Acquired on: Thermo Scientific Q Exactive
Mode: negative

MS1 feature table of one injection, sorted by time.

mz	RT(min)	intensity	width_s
542.480	17.54	3.4e5	3
881.049	17.54	3.3e5	4
682.024	17.54	2.9e5	4
804.463	17.54	2.8e5	6
775.972	17.54	2.2e5	7
726.980	17.55	3.2e5	5
595.492	17.55	3.1e5	3
98.975	17.55	2.6e5	2
222.893	17.55	9.1e5	5
304.821	17.55	8.6e5	3
858.011	17.55	7.3e5	2
144.024	17.55	5.4e5	19
386.737	17.55	5.0e5	3
777.007	17.55	4.9e5	2
511.026	17.55	3.1e5	5
468.643	17.55	2.6e5	3
848.958	17.55	1.7e5	5
82.003	17.56	7.1e5	13
718.965	17.56	3.1e5	2
805.029	17.56	6.3e5	5
654.005	17.56	1.7e5	3
755.975	17.57	6.0e5	3
570.986	17.57	3.9e5	4
963.973	17.57	3.7e5	5
509.988	17.57	3.3e5	2
592.977	17.57	3.3e5	2
967.968	17.57	3.0e5	6
612.503	17.57	3.0e5	2
424.983	17.57	2.7e5	5
734.968	17.57	2.6e5	3
904.008	17.57	1.4e6	16
305.228	17.57	8.5e5	3
387.319	17.57	5.3e5	4
818.010	17.57	4.3e5	2
733.013	17.57	4.2e5	2
757.042	17.57	3.0e5	3
157.123	17.57	2.9e5	1
128.005	17.57	2.5e5	2
723.526	17.57	2.4e5	9
621.008	17.57	1.7e5	7
840.970	17.58	6.1e5	2
665.985	17.58	5.9e5	2
616.999	17.58	5.5e5	4
887.031	17.58	3.9e5	5
261.979	17.58	2.7e5	7
605.017	17.58	3.9e5	8
940.014	17.59	5.9e5	2
874.485	17.59	5.2e5	2
546.475	17.59	3.0e5	3
942.996	17.59	2.1e5	4
469.419	17.59	1.7e5	8
387.271	17.59	1.5e6	10
891.025	17.59	1.2e6	10
522.011	17.59	4.9e5	1
911.494	17.59	4.1e5	2
821.504	17.60	9.3e5	6
106.041	17.60	8.6e5	1
910.993	17.60	7.6e5	6
715.540	17.60	5.4e5	3
591.992	17.60	5.2e5	2
851.026	17.60	3.9e5	8
643.979	17.60	3.4e5	5
783.995	17.60	2.9e5	4
799.969	17.60	7.4e5	3
756.542	17.60	6.8e5	6
792.483	17.60	5.6e5	3
769.023	17.60	5.3e5	3
788.490	17.60	4.8e5	9
928.534	17.60	3.1e5	3
504.971	17.60	3.0e5	3
263.149	17.60	1.7e5	10
961.047	17.61	1.5e6	16
727.521	17.61	1.3e6	12
791.982	17.61	1.2e6	23
986.010	17.61	8.2e5	14
862.505	17.61	7.2e5	9
710.481	17.61	6.8e5	8
665.485	17.61	6.3e5	12
759.470	17.61	5.2e5	2
562.972	17.61	4.5e5	2
879.546	17.61	4.5e5	2
628.478	17.61	4.4e5	3
682.025	17.61	3.6e5	2
815.018	17.61	3.4e5	2
892.028	17.61	3.2e5	3
964.475	17.61	3.0e5	2
662.011	17.61	2.3e5	5
717.045	17.61	1.1e6	12
850.525	17.61	9.5e5	8
222.892	17.61	9.3e5	3
674.038	17.61	8.1e5	16
735.507	17.61	7.3e5	4
869.991	17.61	6.6e5	13
728.022	17.61	5.7e5	5
386.737	17.61	5.4e5	2
583.482	17.61	5.3e5	3
767.982	17.61	4.0e5	4
952.495	17.61	3.2e5	3
859.013	17.61	3.0e5	2
961.549	17.61	2.5e5	3
